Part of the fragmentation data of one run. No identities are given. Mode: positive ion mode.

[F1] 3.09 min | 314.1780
#peak_mz | RA [%]
86.093 | 7
87.102 | 9
112.093 | 10
120.081 | 13
127.094 | 13
128.085 | 10
132.095 | 12
155.085 | 12
157.088 | 10
166.083 | 13
167.119 | 17
171.110 | 8
173.083 | 7
194.116 | 9
210.086 | 8
217.133 | 40
218.135 | 7
229.158 | 18
230.155 | 11
231.076 | 7
233.092 | 11
244.929 | 8
245.130 | 100
246.132 | 26
252.111 | 9
258.169 | 10
259.068 | 9
263.141 | 16
284.128 | 10
286.177 | 7
291.692 | 11
295.154 | 9
302.086 | 9
302.133 | 13
303.152 | 9
312.206 | 9

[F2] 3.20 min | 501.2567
#peak_mz | RA [%]
133.058 | 2
155.081 | 3
183.148 | 4
213.085 | 8
215.140 | 3
217.133 | 3
230.112 | 100
231.116 | 11
233.129 | 4
252.130 | 3
261.123 | 4
301.186 | 2
337.221 | 5
365.220 | 3

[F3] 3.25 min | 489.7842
#peak_mz | RA [%]
116.071 | 50
120.082 | 3
134.070 | 4
171.151 | 5
173.128 | 26
183.147 | 3
198.122 | 5
199.141 | 8
201.123 | 10
203.103 | 33
204.107 | 4
205.117 | 4
226.117 | 20
227.128 | 5
229.106 | 4
229.153 | 75
230.157 | 7
231.169 | 4
244.132 | 6
245.126 | 8
247.153 | 8
263.134 | 3
326.205 | 100
327.208 | 27
340.161 | 22
341.166 | 7
342.179 | 5
362.172 | 3
376.186 | 4
389.728 | 6
425.242 | 5
427.268 | 4
437.206 | 5
453.245 | 16
454.246 | 6
455.269 | 3

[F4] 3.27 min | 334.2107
#peak_mz | RA [%]
86.099 | 29
98.053 | 13
101.111 | 11
106.036 | 11
116.069 | 28
120.056 | 12
120.081 | 63
129.102 | 100
130.101 | 13
157.083 | 12
166.081 | 12
180.077 | 12
197.160 | 18
211.142 | 11
215.135 | 10
217.093 | 10
217.158 | 9
229.133 | 21
229.157 | 31
231.144 | 10
233.166 | 88
234.169 | 47
242.141 | 12
242.182 | 24
243.140 | 12
258.169 | 11
261.164 | 50
262.165 | 22
275.170 | 11
277.157 | 11
280.149 | 12
293.158 | 10
294.185 | 65
316.143 | 10
326.038 | 13
326.215 | 10

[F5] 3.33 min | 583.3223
#peak_mz | RA [%]
110.073 | 13
116.070 | 22
136.075 | 15
147.079 | 6
151.091 | 6
171.114 | 11
178.115 | 6
181.064 | 7
203.102 | 19
211.144 | 15
217.134 | 21
226.078 | 8
226.113 | 10
229.153 | 25
230.113 | 100
231.097 | 15
244.126 | 23
245.122 | 16
252.142 | 17
261.117 | 11
288.108 | 12
289.115 | 8
308.208 | 6
314.159 | 9
326.202 | 16
334.181 | 8
337.225 | 16
342.238 | 8
362.184 | 7
365.214 | 15
410.202 | 11
411.194 | 7
440.257 | 9
495.217 | 7
580.297 | 12
581.324 | 12

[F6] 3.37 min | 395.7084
#peak_mz | RA [%]
109.075 | 10
120.079 | 32
127.096 | 15
136.076 | 23
155.083 | 11
156.085 | 11
183.145 | 19
193.073 | 10
195.047 | 10
200.123 | 11
203.065 | 10
204.069 | 10
205.141 | 10
217.129 | 13
229.156 | 100
230.160 | 35
233.129 | 21
237.130 | 13
245.125 | 85
246.127 | 20
252.133 | 10
261.122 | 88
262.120 | 11
263.130 | 14
280.128 | 12
286.173 | 29
290.145 | 19
302.157 | 15
303.118 | 10
318.136 | 11
326.167 | 12
330.162 | 19
332.143 | 12
375.114 | 10
383.227 | 34
394.155 | 15

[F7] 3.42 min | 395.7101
#peak_mz | RA [%]
86.101 | 8
116.069 | 10
120.080 | 9
164.077 | 5
166.059 | 9
176.105 | 6
196.121 | 5
211.144 | 6
214.053 | 5
215.141 | 9
217.134 | 14
219.137 | 5
220.113 | 7
229.057 | 6
229.111 | 8
229.155 | 100
230.163 | 10
231.154 | 9
233.135 | 10
234.124 | 7
237.132 | 39
238.135 | 8
245.120 | 15
251.152 | 11
251.192 | 6
261.118 | 23
290.146 | 7
302.136 | 8
310.222 | 6
316.153 | 6
318.138 | 5
342.200 | 5
350.215 | 33
351.224 | 10
376.198 | 17
383.225 | 7

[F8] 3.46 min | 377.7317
#peak_mz | RA [%]
86.096 | 4
116.071 | 19
147.117 | 5
169.130 | 6
172.117 | 5
174.091 | 4
183.148 | 5
194.170 | 6
195.148 | 7
196.153 | 5
197.095 | 7
197.127 | 6
217.128 | 5
223.106 | 6
223.143 | 7
225.163 | 11
229.104 | 4
229.152 | 100
230.135 | 7
230.157 | 11
237.167 | 11
245.120 | 6
250.162 | 4
263.138 | 12
265.154 | 8
269.108 | 4
282.188 | 27
283.203 | 7
290.136 | 17
291.134 | 5
296.190 | 10
312.179 | 6
342.224 | 7
343.211 | 4
376.188 | 5
376.216 | 7

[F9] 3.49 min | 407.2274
#peak_mz | RA [%]
86.095 | 2
116.075 | 4
120.075 | 4
136.075 | 3
137.100 | 5
165.076 | 3
165.103 | 11
166.085 | 3
169.126 | 8
176.081 | 2
179.065 | 2
183.133 | 2
183.153 | 2
184.104 | 2
189.113 | 3
193.095 | 59
194.087 | 6
195.108 | 2
201.126 | 2
215.138 | 100
216.114 | 2
216.143 | 9
229.161 | 3
249.172 | 2
263.128 | 2
274.065 | 3
276.015 | 2
278.031 | 3
298.172 | 2
323.192 | 2
349.139 | 2
356.224 | 3
361.181 | 3
394.132 | 2
400.197 | 3
405.204 | 2

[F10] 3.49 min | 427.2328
#peak_mz | RA [%]
99.044 | 21
116.067 | 41
118.086 | 27
127.091 | 15
130.056 | 28
148.067 | 20
158.073 | 15
169.079 | 21
183.084 | 15
195.110 | 15
197.131 | 22
211.172 | 24
215.092 | 19
215.139 | 56
216.146 | 19
222.124 | 14
225.143 | 17
229.154 | 68
250.119 | 18
251.152 | 28
254.096 | 19
263.146 | 19
282.158 | 20
287.160 | 17
298.169 | 25
300.193 | 19
310.211 | 15
314.147 | 33
326.181 | 19
329.123 | 22
360.191 | 35
365.181 | 19
375.112 | 19
383.207 | 15
418.190 | 19
427.228 | 100

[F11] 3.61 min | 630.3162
#peak_mz | RA [%]
183.105 | 16
183.148 | 20
185.070 | 14
197.126 | 19
199.105 | 13
201.119 | 15
211.113 | 12
211.143 | 16
227.116 | 72
229.105 | 13
229.153 | 100
230.115 | 15
230.162 | 13
244.126 | 30
245.109 | 16
252.126 | 13
255.109 | 63
256.108 | 15
260.122 | 14
283.108 | 76
284.120 | 23
326.206 | 21
342.179 | 21
344.174 | 60
365.218 | 16
380.158 | 48
383.224 | 19
415.222 | 14
416.227 | 12
473.244 | 15
493.239 | 28
513.244 | 12
583.329 | 12
612.322 | 19
627.354 | 17
628.359 | 13

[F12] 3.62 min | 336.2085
#peak_mz | RA [%]
86.094 | 45
121.082 | 20
130.062 | 24
132.099 | 100
167.121 | 13
171.148 | 42
172.133 | 18
174.097 | 14
175.088 | 13
180.105 | 10
185.125 | 24
195.110 | 41
196.114 | 29
197.130 | 15
199.140 | 45
201.126 | 14
203.008 | 24
213.159 | 13
217.136 | 40
220.018 | 7
225.148 | 19
235.128 | 12
246.113 | 9
271.062 | 13
279.069 | 17
294.188 | 12
298.145 | 12
299.066 | 18
314.176 | 29

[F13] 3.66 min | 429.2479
#peak_mz | RA [%]
86.082 | 29
107.059 | 27
117.074 | 22
118.086 | 23
132.097 | 23
136.080 | 24
166.042 | 31
178.127 | 24
182.105 | 23
195.124 | 28
197.128 | 26
199.178 | 22
209.087 | 27
214.128 | 21
215.140 | 31
226.113 | 29
229.101 | 22
229.126 | 22
229.156 | 69
236.109 | 24
263.140 | 23
265.116 | 21
278.059 | 29
294.150 | 21
296.097 | 45
298.064 | 27
298.106 | 22
298.176 | 60
307.125 | 22
312.166 | 47
316.167 | 24
374.198 | 25
410.168 | 29
427.212 | 23
427.241 | 36
429.243 | 100

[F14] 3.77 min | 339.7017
#peak_mz | RA [%]
86.085 | 22
91.058 | 12
116.069 | 86
117.066 | 18
162.095 | 20
165.075 | 13
185.107 | 22
186.103 | 12
188.138 | 16
193.127 | 20
197.111 | 14
212.072 | 11
212.115 | 100
219.070 | 14
223.090 | 13
226.035 | 16
227.099 | 16
229.091 | 7
240.095 | 15
244.030 | 15
250.053 | 11
257.146 | 10
258.050 | 18
261.135 | 13
280.162 | 9
323.183 | 12
324.754 | 9
325.132 | 8
325.203 | 37
326.181 | 9
326.205 | 12
327.210 | 18
336.176 | 13
338.111 | 5

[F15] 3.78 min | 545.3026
#peak_mz | RA [%]
116.071 | 14
127.083 | 4
155.083 | 7
173.129 | 60
174.128 | 8
183.152 | 6
201.124 | 75
202.125 | 7
215.132 | 6
217.134 | 16
229.153 | 87
230.158 | 11
233.130 | 6
235.145 | 11
245.128 | 24
252.133 | 5
255.169 | 5
258.153 | 4
261.121 | 13
263.136 | 9
286.173 | 23
300.190 | 80
301.193 | 17
326.200 | 7
327.211 | 5
337.226 | 6
348.207 | 5
365.231 | 5
383.229 | 100
384.237 | 23
385.230 | 11
399.205 | 13
463.204 | 5
463.255 | 36
464.249 | 11
530.302 | 13

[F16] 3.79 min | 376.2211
#peak_mz | RA [%]
91.053 | 25
116.068 | 24
120.055 | 28
120.079 | 36
143.085 | 20
161.100 | 37
173.130 | 27
174.130 | 69
176.138 | 17
185.070 | 33
197.129 | 27
203.065 | 24
207.046 | 37
211.142 | 25
217.104 | 39
217.131 | 23
226.121 | 30
231.141 | 28
239.029 | 22
243.105 | 25
244.092 | 21
245.155 | 45
252.136 | 23
257.090 | 38
259.141 | 28
262.135 | 18
263.143 | 100
266.081 | 22
272.049 | 24
281.186 | 25
292.134 | 18
309.151 | 18
331.116 | 18
348.215 | 19
370.166 | 30
374.159 | 32

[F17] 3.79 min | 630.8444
#peak_mz | RA [%]
183.114 | 6
187.106 | 26
199.107 | 5
203.127 | 5
213.124 | 8
215.102 | 12
217.134 | 15
227.097 | 5
229.113 | 5
229.153 | 100
230.118 | 10
230.153 | 17
231.115 | 12
231.159 | 4
245.127 | 6
247.127 | 6
251.150 | 7
263.140 | 6
275.114 | 8
284.119 | 4
303.102 | 7
326.160 | 8
326.205 | 10
327.209 | 8
330.185 | 13
339.185 | 4
344.185 | 12
345.174 | 7
366.172 | 6
383.217 | 6
400.151 | 6
479.259 | 4
513.248 | 5
566.310 | 6
583.315 | 5
628.366 | 5

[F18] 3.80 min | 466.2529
#peak_mz | RA [%]
101.061 | 26
116.070 | 100
130.057 | 20
151.054 | 21
155.079 | 28
163.087 | 26
164.124 | 27
172.138 | 25
178.085 | 27
185.089 | 21
185.168 | 31
191.085 | 24
201.121 | 32
207.124 | 20
212.130 | 20
217.116 | 31
217.134 | 21
229.155 | 82
230.159 | 27
239.088 | 74
240.062 | 23
245.118 | 22
263.142 | 29
277.161 | 36
296.112 | 31
305.143 | 42
325.220 | 21
349.122 | 28
360.187 | 33
379.163 | 26
384.226 | 23
390.174 | 28
399.204 | 24
400.210 | 35
445.254 | 24
448.212 | 26

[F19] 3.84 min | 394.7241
#peak_mz | RA [%]
110.075 | 23
116.073 | 48
132.098 | 14
147.076 | 23
160.052 | 12
166.810 | 12
170.099 | 24
172.107 | 16
174.102 | 14
202.086 | 20
208.131 | 23
212.088 | 20
219.111 | 22
221.092 | 16
227.122 | 16
229.156 | 100
230.155 | 24
244.087 | 14
247.152 | 15
253.195 | 14
255.069 | 10
258.096 | 15
258.160 | 44
259.165 | 17
284.129 | 25
285.081 | 25
286.117 | 17
288.957 | 13
293.186 | 15
299.154 | 33
322.187 | 15
335.190 | 20
352.191 | 13
352.214 | 15
376.190 | 12
377.188 | 22

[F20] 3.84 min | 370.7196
#peak_mz | RA [%]
86.100 | 23
101.072 | 24
116.066 | 22
120.076 | 41
147.077 | 29
160.113 | 21
166.083 | 15
174.123 | 24
175.134 | 43
180.137 | 21
181.057 | 11
181.127 | 16
187.090 | 14
197.133 | 17
219.087 | 12
227.096 | 44
228.109 | 21
233.140 | 16
239.164 | 12
244.131 | 55
245.134 | 40
250.210 | 17
258.067 | 12
260.066 | 12
273.198 | 44
274.198 | 17
295.159 | 11
301.185 | 100
302.175 | 17
303.146 | 17
305.165 | 16
325.168 | 15
348.213 | 15
368.200 | 16
369.085 | 13
369.201 | 20

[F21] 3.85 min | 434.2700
#peak_mz | RA [%]
116.072 | 12
120.077 | 9
132.102 | 73
136.076 | 12
141.130 | 9
167.118 | 9
169.132 | 89
183.155 | 13
187.093 | 8
190.130 | 13
196.108 | 10
197.127 | 100
198.134 | 11
199.097 | 8
217.143 | 13
249.151 | 9
267.143 | 8
275.167 | 10
279.168 | 17
286.121 | 9
293.191 | 17
294.175 | 38
295.188 | 19
296.153 | 11
296.196 | 60
297.197 | 18
314.186 | 11
320.991 | 9
342.173 | 16
350.204 | 8
365.258 | 14
376.218 | 12
393.255 | 32
395.269 | 62
396.258 | 23
405.168 | 9

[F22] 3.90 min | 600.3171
#peak_mz | RA [%]
116.066 | 23
179.058 | 14
183.147 | 75
199.116 | 11
211.144 | 34
223.147 | 20
229.155 | 59
230.120 | 30
244.095 | 10
244.127 | 18
245.128 | 15
247.120 | 100
248.087 | 11
248.123 | 17
263.138 | 27
271.125 | 11
275.114 | 92
276.110 | 32
284.171 | 9
326.152 | 10
326.208 | 48
337.204 | 11
360.192 | 23
360.226 | 9
361.189 | 15
372.159 | 70
383.217 | 10
392.203 | 12
457.251 | 16
469.199 | 11
473.273 | 10
485.251 | 100
486.256 | 27
487.263 | 11
504.768 | 12
600.315 | 76

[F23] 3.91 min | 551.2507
#peak_mz | RA [%]
120.084 | 18
167.115 | 24
181.134 | 20
215.135 | 25
217.134 | 26
219.057 | 16
226.114 | 14
228.132 | 23
229.156 | 78
230.112 | 100
230.160 | 45
233.111 | 15
242.098 | 15
242.156 | 14
243.131 | 15
244.107 | 22
244.132 | 51
245.113 | 58
251.078 | 21
263.138 | 31
264.118 | 17
279.116 | 17
280.113 | 17
286.177 | 16
301.091 | 21
310.175 | 22
326.198 | 33
343.198 | 18
361.195 | 15
366.230 | 26
411.129 | 18
423.208 | 14
438.180 | 24
444.029 | 14
489.285 | 19
551.251 | 17

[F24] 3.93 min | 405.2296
#peak_mz | RA [%]
84.044 | 11
85.050 | 14
106.044 | 9
116.070 | 21
130.042 | 9
147.074 | 16
169.079 | 15
169.140 | 9
186.104 | 9
195.070 | 10
198.124 | 13
211.115 | 10
211.181 | 9
223.140 | 17
226.078 | 10
229.134 | 34
237.165 | 11
239.172 | 12
240.176 | 21
243.148 | 41
244.130 | 100
245.131 | 13
246.139 | 11
270.148 | 14
273.135 | 10
306.201 | 11
320.173 | 11
324.202 | 18
334.203 | 10
336.216 | 10
342.218 | 47
343.229 | 15
368.127 | 9
370.212 | 36
371.212 | 10
376.203 | 11

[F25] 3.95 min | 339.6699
#peak_mz | RA [%]
116.069 | 32
118.063 | 5
166.125 | 10
167.160 | 8
183.142 | 9
185.028 | 9
186.100 | 10
189.113 | 9
190.093 | 5
194.119 | 13
212.040 | 10
213.122 | 6
214.056 | 5
222.946 | 9
229.164 | 9
231.118 | 7
231.138 | 9
240.053 | 15
257.068 | 7
258.067 | 34
259.055 | 5
279.199 | 9
283.097 | 9
292.120 | 6
294.142 | 5
295.072 | 9
297.146 | 9
298.199 | 6
311.117 | 7
319.114 | 4
324.147 | 5
325.029 | 7
325.138 | 100
326.132 | 15
329.029 | 11
335.122 | 8

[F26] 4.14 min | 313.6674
#peak_mz | RA [%]
86.095 | 2
116.071 | 61
117.075 | 3
132.110 | 4
160.055 | 4
161.055 | 3
169.071 | 3
178.046 | 5
179.067 | 2
183.149 | 5
188.047 | 6
194.120 | 5
199.038 | 3
201.106 | 2
205.071 | 5
206.029 | 3
206.058 | 28
211.145 | 2
231.058 | 3
231.089 | 4
241.200 | 3
247.123 | 3
255.076 | 5
255.121 | 3
273.094 | 9
273.135 | 100
274.139 | 18
274.181 | 4
275.039 | 2
275.136 | 2
285.037 | 2
297.191 | 2
301.130 | 59
302.131 | 9
303.089 | 2
304.299 | 2

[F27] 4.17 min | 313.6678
#peak_mz | RA [%]
86.094 | 8
91.047 | 12
93.072 | 8
116.053 | 9
116.071 | 63
117.076 | 10
123.079 | 10
154.150 | 9
160.049 | 15
161.119 | 7
171.108 | 11
178.050 | 9
182.059 | 11
183.138 | 10
186.149 | 9
188.018 | 7
188.044 | 15
193.161 | 11
195.142 | 8
196.144 | 8
200.170 | 31
206.057 | 18
217.059 | 10
241.124 | 8
243.147 | 8
246.125 | 10
273.081 | 9
273.136 | 100
274.088 | 9
274.122 | 21
275.146 | 8
277.213 | 8
278.214 | 13
295.241 | 21
301.128 | 51
302.149 | 8

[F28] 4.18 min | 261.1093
#peak_mz | RA [%]
120.088 | 10
196.122 | 12
243.147 | 10
245.114 | 12
259.127 | 5
261.107 | 100

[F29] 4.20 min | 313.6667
#peak_mz | RA [%]
85.097 | 19
91.055 | 19
109.101 | 11
116.069 | 21
122.057 | 13
154.165 | 13
172.106 | 11
173.099 | 14
173.123 | 27
200.170 | 100
201.119 | 26
201.163 | 13
254.124 | 15
256.228 | 7
273.138 | 22
274.138 | 12
275.147 | 14
277.213 | 14
282.122 | 8
282.146 | 17
294.099 | 13
301.123 | 13
302.134 | 7
303.102 | 12
305.143 | 11
307.030 | 16

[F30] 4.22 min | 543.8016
#peak_mz | RA [%]
110.072 | 6
116.048 | 10
116.071 | 100
117.073 | 14
120.057 | 8
121.038 | 6
141.103 | 7
182.089 | 6
188.116 | 7
190.099 | 8
211.144 | 12
215.143 | 10
229.149 | 44
233.143 | 42
237.124 | 6
244.131 | 6
245.101 | 14
245.130 | 8
246.129 | 7
256.111 | 8
261.137 | 18
337.177 | 9
337.223 | 8
338.169 | 10
343.096 | 7
346.149 | 6
358.198 | 8
360.191 | 7
387.148 | 6
392.159 | 10
420.160 | 7
471.281 | 8
473.277 | 13
505.257 | 7
507.498 | 6
541.333 | 6

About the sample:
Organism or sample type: Staphylococcus epidermidis
Acquired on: maXis
Sample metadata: medium: Tryptic Soy Broth; material: bacterial culture supernatant extract; extract: methanol; setting: healthy human skin isolate
Title: Staphylococcus healthy skin isolates
Accession: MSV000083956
